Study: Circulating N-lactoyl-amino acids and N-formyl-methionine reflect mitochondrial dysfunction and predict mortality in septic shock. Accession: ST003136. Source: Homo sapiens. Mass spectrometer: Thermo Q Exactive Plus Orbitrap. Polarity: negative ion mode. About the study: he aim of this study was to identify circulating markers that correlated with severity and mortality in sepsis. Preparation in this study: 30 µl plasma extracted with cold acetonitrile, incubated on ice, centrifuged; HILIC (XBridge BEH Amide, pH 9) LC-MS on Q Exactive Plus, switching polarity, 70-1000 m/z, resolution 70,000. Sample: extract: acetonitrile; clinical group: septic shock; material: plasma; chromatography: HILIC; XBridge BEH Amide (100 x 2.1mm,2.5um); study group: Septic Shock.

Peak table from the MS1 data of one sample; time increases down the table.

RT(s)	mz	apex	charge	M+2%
373	778.993	6.5e5	-	-
373	304.850	5.2e5	-	-
373	739.502	4.7e5	-	-
373	873.985	4.6e5	-	-
373	468.995	4.6e5	-	-
373	710.481	4.3e5	-	-
373	616.497	4.2e5	-	-
373	809.023	3.8e5	-	-
373	885.965	3.8e5	-	-
373	223.006	3.7e5	-	-
373	780.503	3.5e5	-	-
373	657.499	3.4e5	-	-
373	386.993	3.1e5	-	-
373	673.029	3.1e5	-	-
373	305.052	3.1e5	-	-
373	676.994	3.0e5	-	-
373	897.509	2.6e5	-	-
373	469.002	2.6e5	-	-
373	727.020	2.6e5	-	-
373	701.024	2.5e5	-	-
373	387.284	2.4e5	-	-
373	553.014	2.1e5	-	-
373	223.038	1.9e5	-	-
373	838.044	1.8e5	-	-
373	565.970	1.8e5	-	-
373	821.505	1.7e5	-	-
373	636.044	1.5e5	-	-
373	689.476	1.2e5	-	-
373	98.974	1.0e5	-	-
374	791.982	7.9e5	2	-
374	223.032	7.7e5	-	-
374	798.045	7.4e5	-	-
374	452.014	7.1e5	-	-
374	586.974	7.0e5	-	-
374	862.004	5.7e5	-	-
374	721.959	4.8e5	-	-
374	803.963	4.6e5	-	-
374	860.996	3.7e5	-	-
374	914.986	3.3e5	-	-
374	386.772	3.2e5	-	-
374	927.971	3.2e5	-	-
374	891.024	3.1e5	-	-
374	387.276	3.0e5	-	-
374	616.020	2.5e5	-	-
374	96.759	2.4e5	-	-
374	833.485	2.1e5	-	-
374	305.081	1.7e5	-	-
374	126.017	1.3e5	-	-
374	102.038	8.0e4	-	-
375	780.001	8.6e5	-	-
375	614.986	8.2e5	-	-
375	680.958	7.9e5	1	-
375	545.973	3.5e5	-	-
375	575.495	3.3e5	-	-
375	606.971	2.8e5	-	-
375	729.976	2.6e5	-	-
375	763.463	2.6e5	-	-
375	587.477	2.3e5	-	-
375	97.027	2.2e5	-	-
375	292.011	2.2e5	-	-
375	108.007	2.0e5	-	-
375	123.026	1.7e5	-	-
375	183.064	1.6e5	-	-
375	272.013	1.6e5	-	-
376	142.996	8.0e5	-	-
376	450.980	7.1e5	-	-
376	532.983	7.0e5	-	-
376	413.171	6.2e5	-	-
376	368.977	4.9e5	-	-
376	140.964	4.4e5	-	-
376	598.955	4.0e5	-	-
376	401.130	1.9e5	-	-
377	92.035	8.8e5	-	-
377	155.002	7.5e5	-	-
377	135.029	6.8e5	-	-
377	119.017	6.0e5	-	-
377	204.971	5.1e5	-	-
377	125.025	4.4e5	-	-
377	286.974	4.2e5	-	-
377	117.018	3.8e5	-	-
377	434.949	2.2e5	-	-
377	516.952	1.7e5	-	-
377	143.035	1.4e5	-	-
377	278.987	1.2e5	-	-
379	94.981	9.1e5	-	-
379	131.046	7.0e5	-	-
379	359.120	6.8e5	-	-
379	348.142	6.2e5	-	-
379	119.035	6.1e5	-	-
379	663.047	5.5e5	-	-
379	100.986	5.2e5	-	-
379	99.009	3.9e5	-	-
379	118.051	3.7e5	-	-
379	261.059	3.5e5	-	-
379	72.993	3.2e5	-	-
379	104.036	3.2e5	-	-
379	71.014	3.1e5	-	-
379	621.037	2.8e5	-	-
379	242.052	2.7e5	-	-
379	149.045	2.5e5	-	-
